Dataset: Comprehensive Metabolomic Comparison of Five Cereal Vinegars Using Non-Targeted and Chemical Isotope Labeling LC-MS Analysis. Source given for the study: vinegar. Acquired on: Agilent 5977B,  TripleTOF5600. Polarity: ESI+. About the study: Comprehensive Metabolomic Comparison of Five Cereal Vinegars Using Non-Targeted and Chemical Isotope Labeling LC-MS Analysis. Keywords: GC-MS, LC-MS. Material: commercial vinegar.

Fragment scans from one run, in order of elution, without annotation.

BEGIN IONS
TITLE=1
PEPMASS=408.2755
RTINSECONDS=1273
408.271 100
266.137 75
204.098 10
222.112 8
133.086 8
160.079 5
151.101 5
178.085 5
186.091 3
107.073 3
149.022 2
149.033 2
END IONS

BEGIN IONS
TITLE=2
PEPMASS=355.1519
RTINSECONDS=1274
267.001 100
355.148 81
250.972 34
165.071 33
255.059 32
73.048 29
229.045 22
152.071 13
250.957 12
181.066 10
91.053 10
295.190 8
254.871 7
178.085 6
337.225 6
134.995 5
222.940 4
178.966 4
166.079 4
152.061 4
END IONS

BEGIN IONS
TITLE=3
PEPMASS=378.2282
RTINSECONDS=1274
333.166 100
159.078 18
287.163 16
233.084 15
187.074 12
146.069 10
215.070 10
315.170 10
378.224 10
203.070 8
188.082 7
175.070 7
205.091 6
269.149 5
145.064 4
279.242 3
161.047 3
128.062 3
200.045 3
203.059 2
171.082 2
END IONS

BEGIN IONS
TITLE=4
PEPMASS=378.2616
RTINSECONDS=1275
333.168 100
378.265 60
146.076 20
159.077 19
233.077 16
203.074 15
215.072 11
242.853 7
188.084 7
147.082 6
215.083 5
189.100 5
187.077 5
185.058 5
185.088 5
337.181 4
287.170 4
205.084 3
145.063 3
332.112 2
END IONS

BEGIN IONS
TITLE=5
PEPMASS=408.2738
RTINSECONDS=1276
266.138 100
222.107 11
149.020 11
204.103 8
222.123 7
133.089 4
194.117 4
151.103 4
152.106 3
150.094 3
130.070 3
210.107 3
209.024 3
195.124 3
136.077 2
134.095 2
END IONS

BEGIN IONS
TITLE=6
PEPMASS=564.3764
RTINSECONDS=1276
564.369 100
547.340 10
546.366 9
547.366 8
408.330 7
176.079 6
518.351 4
221.099 4
249.090 3
176.098 2
268.160 2
248.121 1
110.070 1
220.127 1
END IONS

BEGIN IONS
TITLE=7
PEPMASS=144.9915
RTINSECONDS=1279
62.984 100
104.008 26
84.961 15
60.988 12
62.931 12
99.042 8
71.051 6
57.038 5
71.955 5
57.939 4
53.042 4
81.960 4
128.051 4
91.054 3
55.020 3
98.096 2
END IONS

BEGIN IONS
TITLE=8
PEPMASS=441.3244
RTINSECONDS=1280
239.144 100
282.182 60
351.127 27
98.061 14
99.083 7
END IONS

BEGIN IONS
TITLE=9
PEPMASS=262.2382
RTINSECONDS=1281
60.047 100
226.222 82
84.958 54
246.110 33
53.042 16
72.046 12
220.936 11
213.045 10
71.933 6
END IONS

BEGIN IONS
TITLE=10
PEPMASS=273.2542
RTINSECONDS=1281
156.879 100
55.937 45
133.987 23
END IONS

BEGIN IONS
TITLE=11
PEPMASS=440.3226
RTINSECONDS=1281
157.122 100
394.203 92
57.038 61
423.277 55
99.080 37
89.059 22
423.295 19
115.077 5
END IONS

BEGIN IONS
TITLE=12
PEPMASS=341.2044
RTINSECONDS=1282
152.061 100
165.069 78
182.073 65
228.091 56
229.045 52
265.063 33
181.066 32
91.057 29
168.062 27
247.053 21
167.089 18
141.067 16
114.052 15
185.102 14
65.042 11
182.115 10
196.132 10
181.093 9
151.054 8
114.063 7
186.909 5
END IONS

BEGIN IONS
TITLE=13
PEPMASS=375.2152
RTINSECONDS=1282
375.215 100
269.998 17
254.964 15
331.177 11
268.997 11
270.992 8
176.895 7
75.047 7
73.048 5
266.988 4
270.977 3
156.890 3
END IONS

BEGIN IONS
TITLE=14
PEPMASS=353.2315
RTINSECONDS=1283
353.236 100
234.114 30
247.178 23
149.098 18
307.170 17
93.067 9
109.098 5
END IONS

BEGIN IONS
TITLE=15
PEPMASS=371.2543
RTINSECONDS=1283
267.000 100
250.968 51
355.072 36
73.048 32
248.984 20
281.052 17
335.190 16
222.935 13
207.032 7
353.205 7
265.014 6
133.012 6
178.964 5
353.189 5
129.051 5
195.071 4
209.089 4
265.030 4
191.002 4
101.062 4
268.984 3
285.013 3
END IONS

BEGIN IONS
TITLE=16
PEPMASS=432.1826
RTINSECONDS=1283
228.046 100
386.181 55
182.040 48
368.169 37
386.172 31
368.145 30
227.031 29
139.988 29
270.042 26
168.024 15
200.047 11
72.937 10
55.937 9
127.991 9
324.139 7
168.993 5
83.930 4
END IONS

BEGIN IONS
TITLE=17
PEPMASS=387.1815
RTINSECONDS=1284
387.185 100
351.169 98
333.138 45
253.052 36
369.152 31
229.055 20
225.066 20
367.162 19
349.148 18
331.134 18
283.100 17
126.984 15
369.186 13
183.035 9
138.982 8
295.254 6
287.072 6
END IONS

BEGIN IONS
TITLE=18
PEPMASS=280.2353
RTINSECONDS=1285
149.025 100
150.028 71
201.044 15
122.034 12
121.025 9
202.053 9
77.038 8
94.039 5
93.033 5
81.071 5
121.040 5
93.044 4
174.054 4
57.070 3
120.907 3
202.039 3
95.083 3
END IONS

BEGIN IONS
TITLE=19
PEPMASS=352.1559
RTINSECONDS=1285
306.146 100
212.112 11
144.078 9
187.106 5
END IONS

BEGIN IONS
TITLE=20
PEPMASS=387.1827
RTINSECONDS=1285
351.159 100
369.157 36
215.038 27
333.142 15
331.134 10
133.979 9
327.088 5
END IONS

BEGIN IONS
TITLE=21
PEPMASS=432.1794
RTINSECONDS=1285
386.181 100
286.091 16
228.044 11
224.049 11
182.032 7
372.219 5
284.064 4
156.997 3
END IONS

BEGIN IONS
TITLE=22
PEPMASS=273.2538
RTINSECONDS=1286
175.151 100
228.191 36
214.926 34
128.066 31
144.090 28
95.086 23
84.958 16
81.075 16
72.942 15
133.100 14
67.058 10
131.056 7
END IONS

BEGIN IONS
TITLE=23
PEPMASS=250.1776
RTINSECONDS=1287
208.911 100
172.931 91
144.914 71
118.912 54
206.928 43
100.923 30
188.899 27
167.918 26
134.909 23
56.965 15
88.078 9
84.960 9
END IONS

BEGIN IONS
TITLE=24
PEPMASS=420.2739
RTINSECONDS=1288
124.039 100
149.026 73
150.027 29
71.088 14
248.940 14
95.087 8
330.127 8
79.056 8
160.970 7
242.981 7
411.170 7
72.090 6
290.083 6
256.169 5
57.072 5
55.058 5
204.956 5
109.103 5
67.059 5
182.113 4
402.184 4
173.070 4
END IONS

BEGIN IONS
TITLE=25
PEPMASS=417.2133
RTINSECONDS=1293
371.209 100
335.189 44
256.161 12
371.176 4
235.097 4
110.973 3
END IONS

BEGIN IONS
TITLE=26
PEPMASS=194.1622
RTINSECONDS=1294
135.044 100
107.048 75
77.041 50
134.884 16
79.056 13
55.937 8
80.052 8
58.067 8
51.029 6
148.074 5
58.072 4
89.039 4
56.969 3
89.047 3
END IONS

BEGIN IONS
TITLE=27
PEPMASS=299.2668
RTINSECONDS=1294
283.048 100
250.991 98
267.016 62
281.043 36
192.998 29
190.991 29
248.988 27
72.080 20
156.899 11
95.091 4
81.070 4
73.048 4
END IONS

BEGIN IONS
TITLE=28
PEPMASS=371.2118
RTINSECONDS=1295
266.996 100
250.969 54
371.211 51
355.067 37
73.048 33
335.188 26
248.989 22
265.023 20
281.048 20
222.936 11
129.056 10
268.978 9
317.180 8
207.034 7
147.062 7
133.016 6
149.038 6
285.010 6
353.208 6
223.062 6
111.046 5
190.995 5
END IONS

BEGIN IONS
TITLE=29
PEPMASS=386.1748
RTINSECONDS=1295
228.038 100
368.177 93
239.034 78
200.054 55
143.987 28
143.951 23
115.952 19
241.052 18
227.026 18
227.039 18
113.978 17
55.937 16
110.948 12
225.019 12
210.026 11
152.068 10
226.035 6
182.027 5
170.003 5
120.973 4
END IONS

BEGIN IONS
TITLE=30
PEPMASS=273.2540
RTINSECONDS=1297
175.141 100
95.084 62
109.097 41
55.057 35
228.199 34
211.171 33
133.099 32
193.165 23
83.088 20
81.073 20
67.052 14
67.059 5
END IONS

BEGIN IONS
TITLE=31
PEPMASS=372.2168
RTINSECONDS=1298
267.999 100
356.076 56
251.971 42
372.213 39
250.960 37
266.999 36
73.049 35
248.995 32
336.210 31
266.026 24
249.991 23
281.037 20
133.016 18
282.054 16
336.191 13
223.932 12
356.058 11
101.058 11
206.992 10
179.968 10
134.017 8
74.052 8
END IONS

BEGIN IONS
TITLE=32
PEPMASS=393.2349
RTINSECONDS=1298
393.234 100
149.024 24
311.164 23
150.027 15
151.025 10
375.160 9
190.123 9
307.129 9
149.011 6
END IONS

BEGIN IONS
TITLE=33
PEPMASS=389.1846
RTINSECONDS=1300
389.180 100
356.069 76
267.998 57
256.170 31
369.162 30
266.991 30
251.967 28
156.978 18
207.032 18
281.042 17
170.990 16
371.183 16
73.049 15
371.166 14
250.965 13
265.008 13
269.063 12
356.095 11
282.053 10
223.066 9
149.041 9
192.134 8
END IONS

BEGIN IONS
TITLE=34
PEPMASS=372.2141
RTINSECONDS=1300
268.000 100
251.972 90
266.997 72
356.065 61
372.209 52
250.957 46
73.048 45
336.195 43
249.988 37
266.023 36
282.058 22
281.056 17
74.051 16
179.963 16
251.945 13
282.046 13
207.002 12
248.998 12
192.008 10
56.965 9
130.056 9
267.977 8
END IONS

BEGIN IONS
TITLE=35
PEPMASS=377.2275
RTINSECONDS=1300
377.230 100
339.216 97
323.194 76
303.187 64
341.208 58
321.183 54
239.105 43
357.240 33
201.092 24
359.223 20
67.056 19
253.125 17
257.104 14
255.113 14
241.108 13
233.098 13
213.093 13
321.156 12
281.148 11
225.096 10
221.102 10
199.083 9
END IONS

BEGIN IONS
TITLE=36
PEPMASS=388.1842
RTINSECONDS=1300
266.997 100
352.169 90
355.068 62
370.184 47
73.047 45
388.181 36
250.972 32
355.089 27
371.110 20
281.050 15
111.046 14
265.034 13
253.046 13
240.070 13
226.059 12
268.048 10
250.954 6
129.054 6
70.961 5
END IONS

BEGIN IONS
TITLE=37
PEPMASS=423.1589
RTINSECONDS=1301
387.178 100
351.160 64
369.163 34
377.227 31
367.143 24
280.227 21
380.186 14
198.033 8
351.196 7
267.061 6
223.048 5
112.972 4
385.201 4
233.031 3
219.046 3
217.051 3
134.993 2
END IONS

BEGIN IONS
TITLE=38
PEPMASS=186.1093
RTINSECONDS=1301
56.967 100
84.962 55
56.944 49
139.000 42
67.053 24
170.080 23
169.044 23
94.978 23
55.966 18
53.042 4
END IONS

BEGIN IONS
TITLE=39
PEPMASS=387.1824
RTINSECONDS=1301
387.179 100
351.160 69
369.166 56
237.051 40
253.059 27
349.150 18
225.059 17
229.059 16
351.141 16
331.114 13
333.143 10
333.164 10
213.035 10
201.036 8
351.184 8
283.107 7
215.054 6
55.936 6
183.007 6
281.102 5
269.083 5
112.973 4
END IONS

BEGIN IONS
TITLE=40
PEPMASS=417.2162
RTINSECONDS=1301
371.209 100
335.187 27
353.202 11
209.084 10
223.102 7
317.185 7
195.066 5
251.099 4
237.084 3
370.028 3
211.066 2
END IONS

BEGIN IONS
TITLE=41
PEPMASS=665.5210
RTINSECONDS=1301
279.229 100
315.260 48
297.233 40
297.247 13
315.248 9
243.216 8
333.265 7
261.227 4
END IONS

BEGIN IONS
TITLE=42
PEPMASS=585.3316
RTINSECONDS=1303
371.212 100
371.176 19
585.328 16
335.182 9
317.172 4
274.120 4
209.084 4
353.204 3
353.220 3
END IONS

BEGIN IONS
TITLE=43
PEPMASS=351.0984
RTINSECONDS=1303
113.966 100
72.939 49
298.072 42
179.048 41
177.033 41
244.916 38
112.970 26
175.025 25
134.996 14
269.045 10
241.063 10
223.055 9
72.934 8
149.003 7
145.018 7
END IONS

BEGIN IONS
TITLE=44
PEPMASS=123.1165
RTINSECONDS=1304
55.936 100
81.937 97
72.941 14
71.932 11
51.025 7
77.038 7
50.017 7
79.053 6
109.945 4
END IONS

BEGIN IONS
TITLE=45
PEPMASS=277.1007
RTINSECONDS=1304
247.108 100
149.022 78
204.105 76
81.070 48
67.051 43
262.140 34
235.161 33
235.175 16
233.095 16
129.009 12
END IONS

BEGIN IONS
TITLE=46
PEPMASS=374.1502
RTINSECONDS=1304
181.078 100
358.052 59
268.993 51
270.002 48
209.076 45
154.071 44
284.050 40
268.024 26
179.961 21
269.990 19
253.975 19
252.996 19
75.043 10
73.048 10
115.041 8
268.971 6
251.980 6
199.087 6
END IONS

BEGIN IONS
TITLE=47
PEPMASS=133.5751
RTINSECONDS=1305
92.900 100
74.936 48
79.057 37
56.967 28
91.050 24
81.966 23
94.981 16
55.936 16
77.043 15
65.044 13
91.904 12
57.936 11
71.928 11
64.927 10
62.984 10
72.939 7
58.967 6
117.064 5
105.069 4
96.984 4
END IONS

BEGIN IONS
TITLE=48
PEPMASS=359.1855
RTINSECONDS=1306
331.198 100
271.092 35
315.201 30
200.110 30
212.083 25
153.072 21
228.083 19
129.064 14
67.059 14
231.097 13
200.096 12
173.099 6
159.083 5
132.057 5
END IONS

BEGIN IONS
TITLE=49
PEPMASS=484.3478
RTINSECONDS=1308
157.126 100
215.169 50
467.316 38
99.084 31
467.342 30
57.034 24
195.126 19
59.047 10
253.153 7
133.085 5
END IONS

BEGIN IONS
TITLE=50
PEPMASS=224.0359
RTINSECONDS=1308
208.032 100
192.000 54
161.961 12
141.939 9
96.937 9
190.998 6
210.011 6
137.965 5
165.987 5
133.014 5
74.048 4
190.992 4
150.017 4
134.013 4
73.048 3
84.961 3
189.987 3
176.976 3
75.028 3
163.965 3
162.976 3
55.935 2
END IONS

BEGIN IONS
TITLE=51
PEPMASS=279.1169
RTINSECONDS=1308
149.023 100
201.048 12
121.029 10
173.054 6
65.042 5
93.034 4
197.086 2
END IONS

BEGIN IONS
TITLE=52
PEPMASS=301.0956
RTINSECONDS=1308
237.080 100
255.096 46
209.079 34
191.070 32
209.091 30
163.042 20
255.078 19
56.967 18
131.923 15
219.069 12
112.994 11
175.032 10
139.090 6
71.955 4
181.058 3
147.011 3
END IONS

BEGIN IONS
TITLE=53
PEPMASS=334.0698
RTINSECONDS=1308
280.233 100
95.085 73
298.251 63
244.206 50
67.057 43
96.089 38
81.072 33
93.073 27
162.136 23
280.255 23
262.226 22
251.828 22
134.094 21
82.075 21
109.100 19
68.059 19
101.068 18
98.104 18
69.073 15
79.056 12
150.141 11
148.119 6
END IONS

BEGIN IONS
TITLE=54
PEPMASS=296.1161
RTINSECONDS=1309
255.085 100
237.074 94
209.080 48
191.077 41
219.064 22
69.043 18
56.968 15
72.959 13
209.090 11
179.040 10
149.028 9
71.957 6
219.078 5
END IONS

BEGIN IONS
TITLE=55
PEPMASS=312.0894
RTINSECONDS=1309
266.138 100
264.126 80
225.053 74
266.153 60
81.074 55
72.936 52
113.964 39
243.071 38
238.105 38
271.065 30
208.099 27
84.957 17
73.036 16
236.128 14
55.939 14
69.075 5
END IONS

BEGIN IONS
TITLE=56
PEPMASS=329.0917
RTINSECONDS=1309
98.984 100
55.939 30
283.110 26
133.096 18
80.972 17
174.993 15
89.939 7
72.940 7
55.056 3
END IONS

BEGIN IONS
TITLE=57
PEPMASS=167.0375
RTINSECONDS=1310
84.960 100
71.955 17
55.958 16
66.987 5
125.001 3
END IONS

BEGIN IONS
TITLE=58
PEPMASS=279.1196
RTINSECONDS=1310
149.022 100
201.045 19
121.028 13
65.041 5
93.032 3
171.031 3
173.050 3
77.040 2
57.075 2
END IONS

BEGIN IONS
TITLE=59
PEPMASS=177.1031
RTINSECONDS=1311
72.939 100
56.967 22
94.897 17
55.938 13
89.934 11
82.980 10
71.931 7
84.962 5
END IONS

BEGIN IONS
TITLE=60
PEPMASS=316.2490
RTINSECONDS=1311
72.082 100
118.086 43
55.057 14
79.053 5
280.117 4
140.916 4
70.073 3
83.086 3
55.065 2
97.100 2
END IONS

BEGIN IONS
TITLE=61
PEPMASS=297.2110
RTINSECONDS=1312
281.052 100
248.989 58
265.022 54
191.001 26
207.029 19
205.017 16
162.970 11
73.048 11
81.073 10
79.055 8
203.007 7
279.234 7
179.001 7
55.056 6
185.116 5
91.055 4
67.061 4
133.900 4
95.093 4
176.986 3
175.978 3
77.041 3
END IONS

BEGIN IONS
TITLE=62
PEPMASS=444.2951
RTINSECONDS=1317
279.229 100
130.049 73
148.061 41
84.046 34
130.056 20
380.172 10
67.056 10
148.051 10
102.056 3
END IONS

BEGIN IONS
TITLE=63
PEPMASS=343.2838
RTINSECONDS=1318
202.045 100
127.890 99
101.022 53
176.986 47
91.047 34
212.993 26
172.938 23
101.028 18
END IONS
